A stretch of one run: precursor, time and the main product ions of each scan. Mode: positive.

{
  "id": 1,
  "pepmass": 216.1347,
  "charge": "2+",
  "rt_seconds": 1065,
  "data": [[60.0453,36],[84.0815,204],[85.0404,223],[143.0453,36],[169.0973,38],[199.1079,879],[216.1346,999]]
}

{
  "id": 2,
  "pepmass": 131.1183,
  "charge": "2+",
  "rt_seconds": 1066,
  "data": [[72.0452,75],[72.0816,448],[75.4860,47],[77.9366,50],[78.8033,41],[78.9352,48],[86.0971,54],[94.5462,41],[94.6155,53],[96.2206,41],[107.8708,56],[114.0919,999],[121.7739,46],[131.1183,275]]
}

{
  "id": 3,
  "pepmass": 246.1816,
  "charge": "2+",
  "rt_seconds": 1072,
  "data": [[72.0816,763],[101.0239,91],[112.0399,33],[158.0814,458],[175.1077,272],[229.1550,550],[246.1815,999]]
}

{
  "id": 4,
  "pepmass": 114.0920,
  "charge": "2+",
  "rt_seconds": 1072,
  "data": [[68.0503,75],[69.0707,67],[70.6914,13],[72.3275,14],[75.4326,17],[75.4378,13],[78.7476,16],[78.7531,18],[79.0551,74],[86.0613,14],[86.0690,14],[86.0753,16],[90.1254,13],[94.4683,14],[96.0813,43],[107.8740,16],[114.0918,999],[121.7781,18]]
}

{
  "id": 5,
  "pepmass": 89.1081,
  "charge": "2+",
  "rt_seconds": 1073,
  "data": [[72.0816,999]]
}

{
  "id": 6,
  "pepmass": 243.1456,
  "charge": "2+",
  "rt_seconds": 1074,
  "data": [[67.0551,28],[68.0503,25],[84.0816,241],[85.0402,48],[96.0452,49],[111.0924,29],[124.0767,22],[129.1026,94],[139.0868,332],[167.0820,141],[209.0924,547],[226.1189,494],[243.1455,999]]
}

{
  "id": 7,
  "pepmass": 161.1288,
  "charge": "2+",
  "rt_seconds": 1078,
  "data": [[70.0659,999],[72.0816,347],[84.0816,214],[130.0865,856],[144.1022,249],[161.1286,192]]
}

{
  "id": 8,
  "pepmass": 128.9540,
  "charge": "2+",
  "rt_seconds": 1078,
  "data": [[58.9337,31],[62.9826,261],[72.2785,49],[72.2831,35],[72.3247,31],[75.3406,38],[75.3846,33],[75.3892,41],[78.6359,31],[78.6480,38],[78.7000,49],[78.7051,31],[78.8223,33],[78.8498,38],[82.2394,44],[82.2954,34],[86.0171,42],[128.9539,999]]
}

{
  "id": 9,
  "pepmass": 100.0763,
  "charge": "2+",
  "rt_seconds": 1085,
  "data": [[55.0552,26],[56.0504,89],[57.0709,90],[58.0661,8],[64.4095,7],[78.4273,8],[81.9029,8],[81.9268,8],[81.9688,10],[82.0661,60],[83.0499,8],[83.0862,13],[85.7043,8],[85.7312,7],[100.0763,999],[105.4224,7],[107.8687,9],[109.1181,7]]
}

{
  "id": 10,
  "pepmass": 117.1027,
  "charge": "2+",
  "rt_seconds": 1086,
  "data": [[56.0504,72],[57.0708,105],[71.0693,83],[100.0763,999],[117.1024,46]]
}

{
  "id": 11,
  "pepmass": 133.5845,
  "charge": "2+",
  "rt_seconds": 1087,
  "data": [[55.0552,569],[72.3948,73],[72.5091,70],[75.4827,66],[75.5078,70],[81.0457,111],[82.0533,370],[83.0429,225],[83.0612,122],[84.0817,79],[93.0461,71],[95.0611,111],[109.3178,64],[110.0717,999],[116.0659,93],[122.0718,320],[125.0714,603],[153.9693,94]]
}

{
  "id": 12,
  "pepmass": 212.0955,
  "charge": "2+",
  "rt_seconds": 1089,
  "data": [[58.0661,55],[70.0659,12],[72.0816,41],[88.0763,13],[90.0921,27],[123.0114,29],[168.0691,10],[195.1128,40],[212.0953,999]]
}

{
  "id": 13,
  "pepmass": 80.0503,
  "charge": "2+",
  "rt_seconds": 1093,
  "data": [[53.0395,18],[80.0503,999]]
}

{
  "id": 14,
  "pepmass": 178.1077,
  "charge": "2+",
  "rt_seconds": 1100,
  "data": [[78.3689,21],[78.3763,23],[79.0551,165],[80.0502,54],[81.0341,49],[81.8587,20],[83.0499,32],[85.6629,22],[86.3595,20],[95.0498,67],[96.0815,22],[97.0656,22],[124.0760,76],[125.0600,119],[142.0864,86],[143.0703,98],[160.0969,156],[178.1076,999]]
}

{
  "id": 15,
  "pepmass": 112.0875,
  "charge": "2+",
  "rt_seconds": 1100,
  "data": [[68.0503,74],[83.0612,79],[95.0610,999],[112.0873,323]]
}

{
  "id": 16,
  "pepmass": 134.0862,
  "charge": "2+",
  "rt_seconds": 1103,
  "data": [[55.0552,749],[56.0586,187],[71.0693,726],[79.1963,223],[82.0534,187],[110.0716,892],[111.0755,506],[117.0747,211],[121.7774,167],[122.0720,241],[123.0752,221],[125.5731,999],[168.0956,197],[194.0754,206],[195.0884,271],[196.0913,979],[208.0906,228],[250.1380,277]]
}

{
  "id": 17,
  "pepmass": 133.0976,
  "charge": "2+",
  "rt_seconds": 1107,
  "data": [[55.0551,75],[70.0660,999],[110.0721,88],[115.0874,59],[116.0712,485],[125.0713,61]]
}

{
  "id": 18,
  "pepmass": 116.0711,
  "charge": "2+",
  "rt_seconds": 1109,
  "data": [[70.0660,999],[116.0711,300]]
}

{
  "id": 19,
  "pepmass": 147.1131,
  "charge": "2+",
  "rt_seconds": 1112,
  "data": [[70.0660,999],[77.7750,43],[85.7191,43],[130.0869,508],[132.3671,44],[147.1130,50]]
}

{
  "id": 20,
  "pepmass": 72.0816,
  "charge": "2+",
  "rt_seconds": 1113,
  "data": [[55.0552,17],[58.9347,6],[66.8200,7],[66.8767,8],[69.5322,6],[69.5737,7],[69.6281,6],[69.6379,6],[69.6560,6],[72.0816,999],[75.6440,6],[75.6839,6],[75.6901,6],[77.9375,5],[79.0092,6],[79.0213,7],[82.5725,5],[86.3689,7]]
}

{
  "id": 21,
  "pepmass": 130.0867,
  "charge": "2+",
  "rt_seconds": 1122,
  "data": [[70.0660,999],[84.0815,42],[130.0866,430]]
}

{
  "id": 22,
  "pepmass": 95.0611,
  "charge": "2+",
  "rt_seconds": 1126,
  "data": [[64.4110,15],[66.8871,14],[68.0505,186],[72.4796,14],[72.4932,14],[72.6206,14],[72.6322,20],[72.6440,13],[72.6779,15],[75.7929,13],[77.7722,15],[78.9631,13],[82.5679,14],[82.6064,13],[90.4329,14],[90.5870,14],[95.0610,999],[107.8709,19]]
}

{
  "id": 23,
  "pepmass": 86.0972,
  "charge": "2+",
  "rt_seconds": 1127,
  "data": [[64.2333,9],[66.8107,9],[66.8145,11],[66.8444,9],[69.0707,70],[69.6016,10],[69.6121,9],[72.4948,10],[72.5329,10],[72.5741,9],[75.6532,9],[77.9405,13],[78.9314,11],[78.9548,11],[78.9745,9],[79.0572,9],[86.0972,999],[90.3991,9]]
}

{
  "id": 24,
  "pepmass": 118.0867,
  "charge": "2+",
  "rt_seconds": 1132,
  "data": [[55.0552,183],[56.0503,47],[72.0816,999],[72.2939,47],[72.4357,45],[75.4474,40],[77.9355,45],[78.6935,41],[78.7301,42],[78.7712,41],[78.7755,47],[86.3538,59],[94.4305,42],[101.0604,139],[107.8692,46]]
}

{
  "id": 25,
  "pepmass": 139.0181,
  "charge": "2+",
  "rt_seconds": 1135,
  "data": [[54.1225,77],[56.9657,999],[69.7589,74],[72.5919,95],[75.6760,92],[77.8071,77],[79.1186,80],[79.1261,85],[79.1497,89],[79.1567,76],[79.1715,75],[79.1926,100],[86.3591,102],[86.5326,86],[86.5635,87],[90.4351,84],[97.9918,80],[154.2394,110]]
}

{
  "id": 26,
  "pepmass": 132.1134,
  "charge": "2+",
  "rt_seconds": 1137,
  "data": [[55.0552,166],[66.5342,46],[70.6901,47],[72.0814,447],[72.4689,49],[72.6297,52],[75.3378,44],[75.4410,47],[77.9339,55],[78.8326,41],[85.3581,44],[86.0971,725],[98.0606,667],[115.0869,999],[126.6337,46],[128.5367,42],[132.1128,54],[153.6237,59]]
}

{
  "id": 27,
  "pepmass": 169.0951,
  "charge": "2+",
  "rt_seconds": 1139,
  "data": [[54.1262,43],[69.7724,41],[69.7773,39],[72.6862,36],[72.7089,45],[72.7140,39],[72.7464,37],[75.8103,36],[75.8406,41],[75.9065,39],[79.2273,43],[82.7225,52],[86.5309,44],[134.0608,118],[152.0706,410],[159.0606,38],[160.3062,39],[169.0954,999]]
}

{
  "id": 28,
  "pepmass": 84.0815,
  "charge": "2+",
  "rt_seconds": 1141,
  "data": [[55.0550,12],[56.0504,157],[66.7252,8],[67.0551,29],[69.4334,10],[69.4374,7],[69.4629,7],[72.3571,9],[72.3995,8],[75.4697,7],[75.5030,8],[75.5100,7],[78.7874,7],[78.8179,8],[78.8242,6],[78.8301,8],[84.0815,999],[99.2288,8]]
}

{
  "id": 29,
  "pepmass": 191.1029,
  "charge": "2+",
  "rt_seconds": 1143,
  "data": [[56.0504,55],[84.0815,999],[129.1023,45],[130.0865,768],[147.1129,313],[191.1025,149]]
}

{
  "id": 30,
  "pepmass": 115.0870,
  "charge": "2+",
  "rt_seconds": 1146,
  "data": [[55.0551,656],[56.0140,115],[70.0659,343],[72.0816,481],[96.2178,42],[98.0607,999],[107.8752,42],[115.0870,524]]
}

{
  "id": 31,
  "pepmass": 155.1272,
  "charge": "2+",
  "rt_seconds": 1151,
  "data": [[60.0576,49],[90.0953,999],[137.1036,547],[155.1274,104]]
}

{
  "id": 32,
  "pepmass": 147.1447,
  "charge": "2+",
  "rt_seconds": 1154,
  "data": [[84.0815,999],[130.0865,423]]
}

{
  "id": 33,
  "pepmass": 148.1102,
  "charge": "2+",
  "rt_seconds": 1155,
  "data": [[84.0815,309],[85.0848,999],[131.0900,576]]
}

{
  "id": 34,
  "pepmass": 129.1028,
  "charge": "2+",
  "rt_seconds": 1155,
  "data": [[56.0504,49],[84.0815,999],[129.1025,280]]
}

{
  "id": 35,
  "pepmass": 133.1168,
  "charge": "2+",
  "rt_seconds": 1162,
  "data": [[55.0553,54],[56.0585,80],[70.0659,999],[72.0816,135],[72.2109,50],[73.0849,248],[75.3160,46],[75.3479,47],[77.9381,49],[78.6600,48],[85.9898,48],[98.0611,51],[99.0639,530],[107.8747,49],[115.0871,80],[116.0711,387],[116.0907,647],[153.5484,65]]
}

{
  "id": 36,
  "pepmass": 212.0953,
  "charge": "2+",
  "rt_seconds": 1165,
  "data": [[58.0660,45],[59.0500,7],[70.0660,9],[72.0816,37],[88.0764,14],[90.0920,31],[123.0113,29],[168.0689,11],[195.1131,15],[212.0953,999]]
}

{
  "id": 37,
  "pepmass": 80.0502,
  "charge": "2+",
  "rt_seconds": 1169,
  "data": [[53.0395,16],[80.0503,999]]
}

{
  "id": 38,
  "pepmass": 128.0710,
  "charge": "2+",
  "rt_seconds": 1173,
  "data": [[55.0551,164],[82.0659,999],[128.0709,654]]
}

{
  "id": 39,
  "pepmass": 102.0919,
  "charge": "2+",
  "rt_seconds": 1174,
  "data": [[57.0708,182],[67.0551,267],[84.0815,197],[85.0655,999],[102.0918,433]]
}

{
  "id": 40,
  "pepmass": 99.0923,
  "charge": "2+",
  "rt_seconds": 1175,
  "data": [[55.0551,270],[56.0504,69],[77.8050,28],[79.2206,25],[82.0659,593],[86.3604,26],[99.0923,999]]
}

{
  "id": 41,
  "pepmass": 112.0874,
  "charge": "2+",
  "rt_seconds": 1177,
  "data": [[68.0503,78],[83.0611,87],[95.0610,999],[112.0874,353]]
}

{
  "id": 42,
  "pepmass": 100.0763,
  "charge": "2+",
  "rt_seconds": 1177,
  "data": [[55.0551,130],[56.0504,116],[64.4134,12],[69.2620,11],[72.0817,14],[75.1589,11],[75.1643,13],[75.3935,10],[77.9394,11],[78.5227,13],[78.5297,10],[81.9889,15],[82.0656,66],[83.0863,239],[85.7519,11],[85.7581,11],[86.3616,14],[100.0763,999]]
}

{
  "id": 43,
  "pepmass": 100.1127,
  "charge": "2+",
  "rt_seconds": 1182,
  "data": [[55.0551,575],[56.0505,336],[72.0654,44],[75.1636,44],[75.1693,54],[78.4655,57],[78.4716,65],[78.5245,50],[78.5437,44],[81.9488,43],[82.0659,180],[83.0863,999],[85.7576,58],[85.7640,69],[94.1231,45],[96.2076,44],[100.1127,340],[113.4188,44]]
}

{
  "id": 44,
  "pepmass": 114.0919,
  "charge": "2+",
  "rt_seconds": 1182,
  "data": [[68.0503,24],[69.0706,41],[69.3439,14],[72.2418,14],[75.3254,13],[75.3481,16],[75.5370,13],[78.6588,17],[78.6831,13],[79.0548,71],[85.9654,14],[96.0814,49],[96.2020,13],[96.2089,13],[97.0662,17],[107.8579,15],[114.0918,999],[131.6991,13]]
}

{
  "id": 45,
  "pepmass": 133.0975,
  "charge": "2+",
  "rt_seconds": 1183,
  "data": [[54.1250,41],[70.0660,999],[73.0849,131],[75.7978,44],[79.0931,41],[79.1282,54],[82.6833,48],[96.2212,42],[99.0640,125],[115.0867,50],[116.0711,456],[116.0905,242]]
}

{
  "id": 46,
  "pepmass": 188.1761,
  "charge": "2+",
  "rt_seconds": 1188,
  "data": [[58.0661,30],[70.6908,31],[72.0816,604],[72.3672,50],[72.3723,30],[75.4791,56],[77.9354,31],[78.7656,39],[78.7968,43],[84.0816,54],[86.1233,32],[100.0761,264],[114.0920,101],[117.1030,53],[131.6093,36],[153.5097,43],[171.1493,415],[188.1759,999]]
}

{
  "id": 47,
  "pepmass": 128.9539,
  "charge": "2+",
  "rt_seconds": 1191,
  "data": [[54.5432,23],[58.9307,24],[62.9826,224],[67.0270,32],[70.6905,35],[72.4822,25],[72.4877,31],[77.9342,27],[79.0493,26],[79.4161,30],[82.0656,22],[83.0693,96],[84.0817,230],[96.2151,34],[107.8714,33],[121.7732,27],[128.9538,999],[138.5563,24]]
}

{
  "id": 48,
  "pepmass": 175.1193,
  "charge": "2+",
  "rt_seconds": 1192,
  "data": [[60.0566,355],[70.0660,754],[116.0709,293],[130.0975,88],[158.0929,136],[175.1192,999]]
}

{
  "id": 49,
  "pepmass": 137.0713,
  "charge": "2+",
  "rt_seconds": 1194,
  "data": [[54.1208,8],[75.6892,8],[77.9331,9],[79.1219,9],[86.4447,8],[92.0500,35],[94.0658,187],[96.0451,15],[96.2160,10],[99.5258,9],[104.5600,8],[107.8665,10],[110.0604,35],[121.7684,9],[137.0712,999],[154.0233,10],[154.0432,8],[159.0478,8]]
}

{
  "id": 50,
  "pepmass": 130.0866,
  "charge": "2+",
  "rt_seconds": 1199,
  "data": [[70.0661,66],[84.0815,999],[130.0866,487]]
}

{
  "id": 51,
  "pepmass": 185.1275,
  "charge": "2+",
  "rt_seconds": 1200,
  "data": [[64.0509,279],[75.0763,737],[86.3537,38],[122.0848,273],[138.1055,105],[167.1031,120],[185.1274,999]]
}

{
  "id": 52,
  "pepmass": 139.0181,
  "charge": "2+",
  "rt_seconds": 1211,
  "data": [[56.9657,999],[70.6917,131],[72.0244,95],[72.0384,103],[75.1230,102],[77.7842,86],[78.4018,99],[78.4249,115],[81.9448,123],[81.9499,86],[81.9616,96],[85.7126,105],[85.7303,116],[94.0652,122],[94.1672,93],[107.8735,89],[115.3397,88],[144.1183,87]]
}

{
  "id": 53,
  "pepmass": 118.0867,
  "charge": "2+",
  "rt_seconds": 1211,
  "data": [[55.0553,261],[58.9327,65],[72.0816,999],[74.6760,60],[77.9572,58],[77.9684,57],[77.9928,75],[78.1449,62],[81.4981,59],[85.2037,57],[85.2444,58],[89.3221,57],[93.5496,57],[100.0764,62],[101.0603,91],[118.0869,70],[121.7782,59],[131.9700,65]]
}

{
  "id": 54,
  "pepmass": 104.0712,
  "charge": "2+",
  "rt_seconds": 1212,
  "data": [[58.0661,999],[58.9331,673],[60.0817,622],[69.1757,542],[69.2753,722],[72.1939,712],[72.2628,631],[72.2877,565],[75.1996,694],[78.2019,549],[78.5209,750],[78.6866,705],[82.2271,603],[85.8966,594],[85.9801,648],[86.3573,588],[87.0449,718],[90.0594,702]]
}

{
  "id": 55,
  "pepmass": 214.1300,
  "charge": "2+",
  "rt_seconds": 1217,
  "data": [[70.0660,28],[72.3955,19],[72.4487,22],[75.5065,19],[75.5361,20],[75.5801,25],[78.8538,22],[78.8872,21],[78.9005,24],[82.4313,20],[82.4507,17],[85.0403,149],[86.3505,21],[98.0607,176],[127.0870,57],[155.0818,424],[197.1041,115],[214.1299,999]]
}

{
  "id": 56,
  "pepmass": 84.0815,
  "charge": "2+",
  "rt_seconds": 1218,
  "data": [[55.0551,21],[56.0504,145],[67.0551,12],[84.0815,999]]
}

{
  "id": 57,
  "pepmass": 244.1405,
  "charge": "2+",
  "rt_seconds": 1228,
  "data": [[70.0660,45],[71.0500,17],[79.2971,13],[85.0404,60],[86.4862,14],[98.0608,69],[112.0763,18],[121.7703,14],[137.0712,37],[140.0702,18],[155.0814,62],[157.0975,34],[184.1087,36],[185.0923,293],[214.1308,19],[226.1299,13],[227.1136,78],[244.1407,999]]
}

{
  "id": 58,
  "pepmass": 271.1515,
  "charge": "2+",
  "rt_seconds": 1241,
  "data": [[70.0660,67],[71.0500,50],[75.7862,13],[75.8094,14],[79.1400,14],[82.0660,17],[96.2128,13],[97.0767,16],[98.0605,29],[110.0606,35],[125.0713,145],[153.0661,142],[195.0753,142],[211.1194,35],[212.1029,172],[237.0990,35],[254.1251,100],[271.1517,999]]
}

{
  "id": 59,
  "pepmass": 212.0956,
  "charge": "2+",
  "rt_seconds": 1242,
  "data": [[58.0661,51],[59.0500,10],[70.0659,6],[72.0816,44],[88.0764,13],[90.0920,29],[123.0115,35],[168.0688,14],[195.0775,6],[195.1136,15],[212.0954,999]]
}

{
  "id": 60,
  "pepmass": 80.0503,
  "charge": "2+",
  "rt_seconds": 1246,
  "data": [[53.0395,12],[80.0503,999]]
}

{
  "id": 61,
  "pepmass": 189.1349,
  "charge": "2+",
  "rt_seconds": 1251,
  "data": [[60.0566,36],[72.0818,29],[72.5889,25],[73.0850,26],[75.7092,31],[79.0299,23],[79.0351,32],[82.5851,30],[84.0815,343],[85.0654,28],[86.3510,28],[126.1031,22],[130.0865,81],[144.1133,331],[154.1593,25],[172.1081,129],[172.1526,65],[189.1349,999]]
}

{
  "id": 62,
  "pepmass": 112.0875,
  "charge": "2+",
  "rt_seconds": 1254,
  "data": [[68.0503,78],[83.0612,79],[95.0610,999],[112.0874,317]]
}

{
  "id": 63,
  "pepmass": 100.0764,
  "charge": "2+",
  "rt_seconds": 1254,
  "data": [[55.0551,441],[56.0504,132],[82.0659,68],[83.0863,749],[100.0763,999]]
}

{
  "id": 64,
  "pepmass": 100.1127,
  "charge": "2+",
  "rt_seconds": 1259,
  "data": [[55.0551,591],[56.0505,166],[82.0658,72],[83.0863,999],[100.1126,274]]
}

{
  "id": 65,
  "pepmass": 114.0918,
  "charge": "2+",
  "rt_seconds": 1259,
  "data": [[54.1219,11],[68.0505,17],[69.0707,47],[69.3505,12],[72.2630,12],[72.3334,12],[75.3025,12],[77.7717,11],[78.7387,11],[79.0549,66],[82.2258,11],[82.2821,11],[85.9424,11],[90.0549,12],[94.4621,11],[96.0814,47],[107.8700,11],[114.0918,999]]
}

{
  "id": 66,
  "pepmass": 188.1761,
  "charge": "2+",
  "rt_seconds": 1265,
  "data": [[58.0661,47],[72.0816,971],[84.0814,43],[100.0763,598],[114.0916,92],[117.1028,122],[171.1492,572],[188.1759,999]]
}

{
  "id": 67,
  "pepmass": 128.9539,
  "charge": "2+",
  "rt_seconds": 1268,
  "data": [[62.9827,166],[70.6801,18],[70.6883,18],[72.6082,23],[72.6292,17],[75.5880,19],[75.7334,16],[75.7401,16],[75.7515,20],[79.0596,27],[79.0651,19],[82.6669,18],[94.8439,18],[96.2141,22],[107.8617,20],[113.1689,19],[128.9538,999],[144.7471,18]]
}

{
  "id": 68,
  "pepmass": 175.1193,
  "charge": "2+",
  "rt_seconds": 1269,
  "data": [[60.0565,329],[70.0660,781],[86.3585,39],[116.0710,281],[130.0976,121],[158.0921,136],[175.1193,999]]
}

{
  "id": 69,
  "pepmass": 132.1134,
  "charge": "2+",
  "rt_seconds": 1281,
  "data": [[55.0551,208],[60.0565,183],[72.4127,22],[72.4173,22],[72.4414,21],[72.4611,22],[73.0657,229],[75.5768,23],[78.7687,23],[78.7894,29],[78.8227,24],[78.9060,25],[78.9767,22],[86.0971,258],[86.3531,27],[90.0919,188],[96.2171,31],[132.1133,999]]
}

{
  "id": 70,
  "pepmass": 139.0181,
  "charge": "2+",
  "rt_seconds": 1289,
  "data": [[56.9657,999],[69.4723,86],[72.4199,77],[72.4708,92],[72.4852,78],[75.5074,77],[75.5332,111],[75.5870,75],[77.9419,83],[78.8515,96],[78.9093,78],[78.9194,85],[78.9261,81],[79.9282,80],[86.1490,90],[86.2865,83],[107.8801,88],[153.8823,78]]
}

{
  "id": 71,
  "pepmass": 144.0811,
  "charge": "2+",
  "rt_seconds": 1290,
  "data": [[64.4119,9],[66.6910,8],[69.4639,8],[72.4096,10],[75.5231,10],[75.5644,9],[78.8005,9],[78.8855,9],[78.9024,8],[82.4731,8],[86.3585,11],[91.0551,15],[94.6291,10],[104.3367,10],[115.0547,43],[117.0703,78],[144.0810,999],[155.0609,14]]
}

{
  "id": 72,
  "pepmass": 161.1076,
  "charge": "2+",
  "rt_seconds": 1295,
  "data": [[117.0706,53],[143.0738,43],[144.0810,999]]
}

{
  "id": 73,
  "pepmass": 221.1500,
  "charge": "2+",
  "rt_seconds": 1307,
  "data": [[70.0666,44],[72.0816,999],[75.6411,45],[78.9640,47],[78.9829,40],[78.9881,48],[86.3569,53],[90.3903,44],[168.1028,132],[185.1293,125],[186.1126,224],[203.1400,45],[204.1228,243],[221.1499,578]]
}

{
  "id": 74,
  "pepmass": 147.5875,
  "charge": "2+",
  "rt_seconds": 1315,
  "data": [[70.0660,175],[73.0644,205],[78.9035,39],[78.9439,46],[79.1369,41],[81.0454,101],[82.0533,743],[100.0874,51],[101.0956,57],[104.0666,41],[110.0716,222],[111.0797,42],[115.6629,36],[118.0635,276],[133.5901,285],[139.0745,45],[147.5875,999],[235.1193,122]]
}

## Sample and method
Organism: Homo sapiens
Instrument: Thermo Q Exactive HF hybrid Orbitrap
Preparation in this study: Stool polar metabolite extraction at 10 mg/mL; HILIC (SeQuant ZIC-pHILIC) LC-MS/MS on Thermo Q Exactive HF with data-dependent acquisition.
This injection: material: feces; clinical group: peanut allergic; time: infancy; allergic infant: Allergic infant; chromatography: HILIC; SeQuant ZIC-pHILIC (150 x 2.1 mm,5um)
Project: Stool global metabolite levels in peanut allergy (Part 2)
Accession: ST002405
